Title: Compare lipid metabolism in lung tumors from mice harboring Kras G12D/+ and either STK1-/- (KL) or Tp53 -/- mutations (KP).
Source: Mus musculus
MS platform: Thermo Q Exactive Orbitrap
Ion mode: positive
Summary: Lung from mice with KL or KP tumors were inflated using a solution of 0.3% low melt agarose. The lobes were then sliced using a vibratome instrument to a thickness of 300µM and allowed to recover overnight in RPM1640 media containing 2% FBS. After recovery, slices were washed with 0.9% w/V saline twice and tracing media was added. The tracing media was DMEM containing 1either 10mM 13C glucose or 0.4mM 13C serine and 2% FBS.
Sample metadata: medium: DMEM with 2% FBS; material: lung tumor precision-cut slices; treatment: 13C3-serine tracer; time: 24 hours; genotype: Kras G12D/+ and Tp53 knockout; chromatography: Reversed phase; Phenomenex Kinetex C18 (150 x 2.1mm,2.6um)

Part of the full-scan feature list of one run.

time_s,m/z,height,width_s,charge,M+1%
718,843.585,1.1e6,8,-,-
718,1550.147,1.0e6,5,-,-
718,812.615,1.0e6,8,-,-
718,908.797,8.3e5,8,-,-
718,700.572,8.0e5,4,-,-
718,866.590,8.0e5,8,-,-
719,830.567,3.0e6,5,1,59
719,1509.162,2.0e6,3,1,72
719,882.601,1.8e6,7,-,-
719,1187.750,1.8e6,6,1,77
719,896.770,1.6e6,8,-,-
719,1486.080,1.4e6,7,1,97
719,927.812,1.2e6,6,-,-
719,833.638,1.2e6,5,1,71
719,730.574,1.2e6,5,-,-
719,741.670,9.7e5,7,-,-
719,774.563,9.4e5,7,-,-
719,822.745,7.9e5,5,-,-
719,1620.178,7.7e5,6,-,-
719,1616.163,7.5e6,4,1,85
719,1554.146,4.6e6,4,1,89
719,768.590,4.0e6,5,1,52
719,865.795,1.5e6,8,-,-
719,788.543,1.3e6,10,-,-
719,1599.120,1.1e6,3,-,-
719,1204.778,9.9e5,6,-,-
719,1560.182,9.5e5,3,-,-
720,1525.099,7.6e6,11,1,71
720,1530.145,6.6e6,7,1,110
720,1506.050,4.4e6,6,1,94
720,1528.130,4.3e6,6,-,-
720,860.607,1.9e6,6,1,35
720,1553.125,1.7e6,6,-,-
720,1556.071,1.7e6,2,1,58
720,1535.176,1.5e6,5,1,70
720,1491.062,1.0e6,5,-,-
720,762.527,8.9e5,6,-,-
720,894.754,8.5e5,6,-,-
720,625.497,7.6e5,4,-,-
720,649.519,7.3e5,4,-,-
720,650.512,7.2e5,4,-,-
721,1483.054,4.4e6,5,-,-
721,750.544,4.2e6,5,1,66
721,1574.112,3.8e6,5,1,131
721,889.021,2.9e6,5,1,52
721,847.757,2.4e6,8,1,28
721,1512.099,2.3e6,5,1,81
721,812.597,2.2e6,5,-,-
721,950.817,1.5e6,7,-,-
721,924.802,1.4e6,8,-,-
721,860.314,8.0e5,6,-,-
721,1474.124,4.2e6,8,1,102
721,788.519,2.7e6,6,1,64
721,1265.846,2.0e6,5,1,63
721,1630.979,1.6e6,5,-,-
721,866.799,1.3e6,8,-,-
721,817.577,1.1e6,6,-,-
721,1456.076,1.0e6,5,-,-
721,1514.060,9.0e5,5,1,108
721,954.830,8.9e5,4,-,-
721,1169.740,8.4e5,5,-,-
721,738.661,8.4e5,4,-,-
721,842.591,7.0e5,2,-,-
722,1508.066,6.8e6,5,1,81
722,1532.066,5.9e6,4,1,92
722,709.554,5.7e6,5,1,44
722,512.197,4.6e6,5,1,32
722,719.605,4.0e6,4,1,44
722,625.519,3.5e6,6,1,53
722,601.519,2.8e6,4,-,-
722,1777.036,2.2e6,5,1,94
722,522.597,2.1e6,8,-,-
722,974.817,1.7e6,6,1,64
722,712.528,1.3e6,5,1,64
722,827.780,1.2e6,7,-,-
722,1490.057,9.0e5,9,-,-
722,704.522,5.1e6,6,1,42
722,859.604,5.1e6,7,-,-
722,846.754,4.0e6,7,-,-
722,1484.060,3.3e6,6,1,71
722,889.523,3.0e6,4,-,-
722,815.992,2.7e6,4,2,76
722,994.786,2.5e6,6,1,89
722,1462.123,2.2e6,4,1,80
722,1498.125,2.2e6,6,1,118
722,804.574,2.0e6,9,-,-
722,863.789,9.8e5,7,-,-
722,836.544,9.7e5,7,1,75
722,635.520,9.1e5,5,-,-
722,814.558,8.1e5,4,-,-
722,868.641,7.8e5,4,-,-
723,906.791,3.5e6,9,1,69
723,632.509,2.6e6,5,1,37
723,738.541,1.3e6,5,-,-
723,1291.861,1.2e6,3,1,61
723,897.773,1.1e6,7,-,-
723,829.000,1.1e6,5,-,-
723,1441.048,9.8e5,4,-,-
723,824.770,8.9e5,3,-,-
723,603.535,7.1e5,8,-,-
723,920.770,5.4e6,8,1,81
723,1432.113,2.1e6,4,1,75
723,816.554,1.6e6,6,-,-
723,953.826,1.6e6,5,-,-
723,1631.981,1.5e6,6,-,-
723,974.750,1.5e6,4,1,63
723,970.785,1.4e6,6,-,-
723,951.820,1.3e6,7,-,-
723,606.554,9.5e5,7,-,-
724,1574.152,4.2e6,3,1,102
724,657.235,3.7e6,4,1,31
724,905.818,2.3e6,9,-,-
724,780.590,1.6e6,4,-,-
724,862.785,1.5e6,6,-,-
724,1515.184,1.4e6,2,-,-
724,1194.818,1.3e6,3,-,-
724,602.522,1.3e6,4,-,-
724,902.531,1.2e6,5,-,-
724,779.542,1.1e6,4,-,-
724,1416.042,8.0e5,3,-,-
724,1335.851,2.3e6,5,1,49
724,1571.172,2.0e6,8,-,-
724,774.543,1.9e6,5,-,-
724,1549.146,1.9e6,2,-,-
724,728.603,1.4e6,3,-,-
724,1557.103,1.2e6,2,-,-
724,818.605,1.0e6,4,-,-
724,996.793,7.8e5,7,-,-
725,1480.131,6.3e6,5,1,99
725,1466.116,4.7e6,7,1,109
725,752.557,2.0e6,5,-,-
725,839.610,1.3e6,9,-,-
725,1440.098,1.3e6,4,1,115
725,1465.168,4.5e6,4,1,97
725,1408.074,3.4e6,4,1,99
725,750.601,2.5e6,4,-,-
725,1076.030,1.6e6,4,-,-
726,739.583,3.9e6,7,-,-
726,1112.842,1.3e6,4,-,-
726,743.600,1.1e6,3,-,-
726,1533.108,1.1e6,3,-,-
726,502.498,1.1e6,7,-,-
726,778.536,2.1e6,11,-,-
726,757.644,1.3e6,7,-,-
726,560.501,9.5e5,4,-,-
727,749.618,4.1e6,7,-,-
727,751.626,2.7e6,7,-,-
727,523.518,1.5e6,5,-,-
727,755.639,1.3e6,5,-,-
727,1077.034,1.1e6,4,-,-
727,744.602,2.4e6,6,-,-
727,836.606,2.1e6,2,-,-
727,1483.182,1.6e6,4,-,-
727,763.665,1.4e6,7,-,-
728,748.616,3.4e6,5,-,-
728,746.609,3.0e6,6,-,-
728,759.653,1.7e6,8,-,-
728,1481.177,1.5e6,4,-,-
728,740.588,1.3e6,7,-,-
728,761.657,1.3e6,5,-,-
728,1496.048,3.0e6,4,1,66
728,676.529,1.4e6,11,-,-
729,769.582,5.9e6,3,-,-
729,747.610,2.7e6,7,-,-
729,750.622,2.3e6,8,-,-
729,745.606,2.1e6,7,-,-
729,753.633,1.5e6,8,-,-
729,758.651,1.1e6,5,-,-
729,1506.148,6.5e6,5,1,81
729,1426.085,5.8e6,3,1,77
729,1532.147,4.1e6,6,1,80
729,607.509,1.5e6,4,-,-
730,757.554,6.5e6,8,-,-
730,1514.096,3.0e6,3,1,72
730,1488.100,2.5e6,4,1,74
730,1440.045,1.1e6,4,1,99
730,1438.121,4.0e6,5,1,63
731,1490.096,8.2e6,5,1,96
731,1550.151,2.1e6,7,1,91
731,1497.109,1.4e6,3,-,-
731,1491.058,1.3e6,5,-,-
732,754.538,8.3e6,6,1,63
732,730.538,4.8e6,6,1,50
732,1478.060,1.6e6,3,1,83
732,1511.161,1.4e6,6,-,-
732,551.503,1.3e6,5,-,-
732,502.293,7.3e5,6,-,-
732,1467.102,3.9e6,3,-,-
732,1434.091,3.5e6,5,-,-
732,1416.043,3.3e6,4,1,90
732,1466.095,2.4e6,3,-,-
733,583.509,7.3e6,5,1,44
733,946.777,6.7e6,14,-,-
733,746.509,4.8e6,6,-,-
733,1534.159,2.8e6,4,1,85
733,1506.091,1.4e6,7,1,102
733,1560.175,1.1e6,8,-,-
733,1467.061,1.0e6,10,-,-
733,692.558,7.8e5,4,-,-
733,1508.105,5.9e6,6,1,88
733,1499.164,1.7e6,6,-,-
733,1498.117,9.6e5,3,-,-
734,1424.048,7.5e6,4,1,95
734,553.568,3.5e6,5,1,48
734,822.601,2.9e6,6,-,-
734,1435.093,2.9e6,6,1,83
734,1512.173,1.1e6,5,1,91
734,706.575,7.9e6,6,1,45
734,571.579,3.1e6,6,1,36
734,747.512,2.9e6,5,-,-
734,1498.063,2.5e6,5,1,123
734,1516.117,1.8e6,4,-,-
734,706.520,1.4e6,4,-,-
734,690.543,1.1e6,16,-,-
735,1534.120,3.7e6,6,1,103
735,1462.110,5.5e6,9,1,43
735,1498.160,4.9e6,6,-,-
735,1579.186,2.4e6,6,-,-
735,1427.064,1.3e6,6,-,-
735,773.628,1.3e6,4,-,-
735,559.508,1.1e6,5,-,-
736,1443.062,7.6e6,5,-,-
736,1552.168,7.3e6,6,1,94
736,1452.067,4.2e6,7,1,35
736,823.604,1.4e6,5,-,-
736,1418.055,1.4e6,9,1,102
736,777.641,1.0e6,7,-,-
736,1453.106,2.8e6,5,-,-
736,546.524,2.7e6,6,1,46
736,798.541,1.4e6,8,-,-
736,771.622,1.1e6,4,-,-
736,708.581,7.8e5,6,-,-
737,564.535,2.0e6,6,-,-
737,775.634,1.3e6,5,-,-
737,1464.129,1.1e6,5,-,-
737,1442.059,7.5e6,6,-,-
737,1444.070,7.0e6,6,1,54
737,776.638,1.1e6,3,-,-
737,1420.067,9.8e5,3,-,-
737,1474.118,8.0e5,4,-,-
738,1468.075,4.6e6,5,1,84
738,1475.066,4.5e6,10,1,98
738,1578.184,3.2e6,6,-,-
738,1436.067,2.8e6,4,1,82
738,585.524,2.7e6,7,1,45
738,1492.126,2.0e6,5,-,-
738,1466.055,1.3e6,9,-,-
738,577.519,4.9e6,6,1,44
738,1452.105,2.9e6,6,-,-
738,1500.079,2.3e6,7,1,82
738,1454.106,2.1e6,6,-,-
738,1466.114,1.9e6,6,-,-
738,736.631,1.7e6,6,-,-
738,609.524,1.3e6,5,-,-
738,773.529,1.1e6,5,-,-
738,565.538,9.8e5,4,-,-
739,1508.163,6.1e6,5,1,112
739,522.524,9.3e5,5,-,-
739,1490.149,8.1e5,4,-,-
739,1482.147,2.2e6,7,1,92
739,521.456,2.0e6,5,-,-
739,947.780,2.0e6,15,-,-
739,905.818,1.7e6,14,-,-
739,861.619,1.6e6,17,-,-
739,862.786,1.5e6,12,1,70
739,780.554,1.5e6,6,1,76
739,994.785,1.5e6,13,1,61
739,556.494,1.4e6,4,-,-
739,791.686,1.2e6,7,-,-
739,924.802,1.1e6,6,-,-
740,903.811,6.6e6,14,-,-
740,730.574,6.1e6,7,1,48
740,688.527,2.5e6,6,1,51
740,812.544,1.9e6,6,1,68
740,1514.142,1.6e6,12,-,-
740,865.795,1.3e6,13,-,-
740,1132.772,1.2e6,3,-,-
740,778.565,1.2e6,8,-,-
740,1475.123,8.3e5,4,-,-
740,974.817,8.1e5,7,-,-
741,1594.178,7.5e6,4,1,93
741,732.590,5.3e6,6,1,40
741,1538.148,1.9e6,8,1,65
741,1557.196,1.6e6,6,-,-
741,802.625,1.3e6,5,-,-
741,1628.199,1.2e6,3,1,130
741,840.575,1.2e6,5,-,-
741,857.586,1.1e6,4,-,-
741,1537.191,1.1e6,8,1,88
741,1563.205,1.1e6,5,-,-
741,825.774,1.1e6,8,-,-
741,1589.217,1.0e6,6,-,-
741,956.808,8.0e5,6,-,-
741,906.820,7.2e5,4,-,-
741,844.605,3.3e6,7,1,50
741,827.780,2.3e6,6,1,57
741,1583.181,1.5e6,5,-,-
741,1498.118,1.1e6,8,-,-
741,1586.151,1.1e6,4,-,-
741,1463.087,1.1e6,3,-,-
741,818.589,1.0e6,10,-,-
741,952.823,9.9e5,5,-,-
741,866.799,9.4e5,12,-,-
741,1565.213,9.4e5,2,-,-
742,745.621,6.9e6,5,1,51
742,1568.162,5.0e6,5,1,98
742,798.600,4.6e6,7,1,56
742,904.814,4.6e6,10,-,-
742,791.561,3.6e6,11,-,-
742,1552.126,3.6e6,4,1,94
742,1580.199,3.5e6,4,1,83
742,1504.126,2.3e6,3,1,83
742,1516.073,2.3e6,5,1,138
742,950.816,2.3e6,9,-,-
742,680.525,1.8e6,5,1,57
742,800.559,1.7e6,5,1,46
742,1558.122,1.4e6,6,1,88
742,1530.138,1.3e6,6,-,-
742,1668.195,1.2e6,3,1,138
742,1510.084,1.2e6,3,-,-
742,788.676,8.2e5,4,-,-
743,804.591,3.1e6,7,1,48
743,1604.200,2.9e6,6,1,82
743,1560.136,2.2e6,7,1,89
743,651.535,2.1e6,6,1,63
743,1311.851,1.7e6,9,1,78
743,1542.091,1.4e6,5,1,104
743,824.769,1.4e6,6,-,-
743,777.619,1.3e6,5,-,-
743,1644.194,5.1e6,4,1,99
743,630.509,2.8e6,5,1,44
743,1526.112,2.5e6,4,1,87
743,1549.188,2.4e6,6,-,-
743,1584.099,2.3e6,4,1,95
743,1519.093,2.2e6,9,1,79
743,814.534,2.2e6,5,1,50
743,856.582,2.0e6,5,-,-
743,728.560,1.6e6,3,-,-
743,1626.148,1.3e6,4,1,107
743,757.593,1.2e6,13,-,-
743,1497.106,7.9e5,7,-,-
743,918.688,7.6e5,3,-,-
744,552.535,3.3e6,5,1,37
744,1537.139,1.9e6,11,-,-
744,782.603,1.3e6,5,-,-
744,776.617,1.3e6,5,-,-
744,1515.154,1.0e6,7,-,-
744,745.669,9.1e5,7,-,-
744,1602.145,5.6e6,4,1,123
744,534.524,4.2e6,5,1,53
744,1600.208,2.0e6,5,-,-
744,910.632,1.7e6,4,-,-
744,1549.141,1.1e6,5,-,-
744,1593.168,9.9e5,5,-,-
744,850.785,9.5e5,4,-,-
745,832.582,6.5e6,5,1,48
745,1558.177,6.4e6,5,1,106
745,1337.867,4.1e6,12,-,-
745,1492.075,2.3e6,10,-,-
745,1516.128,2.1e6,5,1,139
745,1584.191,9.5e5,7,-,-
745,1541.130,8.9e5,5,-,-
745,894.756,8.5e5,4,-,-
745,1534.179,5.0e6,6,1,97
745,1560.096,3.8e6,5,1,114
745,1502.114,3.7e6,8,1,77
745,821.624,3.5e6,16,-,-
745,1494.088,3.4e6,8,1,60
745,1605.156,1.8e6,4,-,-
746,1619.245,9.8e5,5,-,-
746,1499.163,7.7e5,7,-,-
746,1548.135,7.0e5,5,-,-
746,781.593,5.5e6,7,-,-
746,1493.079,1.9e6,11,-,-
746,1444.111,1.2e6,10,-,-
746,858.658,9.5e5,5,-,-
747,1466.153,5.6e6,5,1,84
747,606.509,2.5e6,6,-,-
747,1561.194,1.3e6,13,-,-
747,1595.246,8.2e5,5,-,-
747,627.534,7.4e6,7,1,48
747,1478.153,5.9e6,9,1,128
747,860.616,3.0e6,8,-,-
747,603.512,1.1e6,6,-,-
747,627.503,9.7e5,6,-,-
748,1452.137,7.5e6,9,1,93
748,790.536,4.2e6,8,1,57
748,1531.145,3.0e6,4,-,-
748,604.538,2.1e6,8,-,-
748,1443.099,1.1e6,13,-,-
748,1577.204,1.1e6,6,-,-
748,603.503,9.5e5,4,-,-
748,1500.135,7.3e5,4,-,-
748,1338.871,3.7e6,9,1,45
748,818.569,1.7e6,7,-,-
748,1524.136,1.2e6,5,1,105
749,1444.070,2.4e6,5,1,130
749,1420.074,1.8e6,5,1,83
749,1506.091,1.4e6,7,1,99
749,1456.112,1.3e6,4,1,83
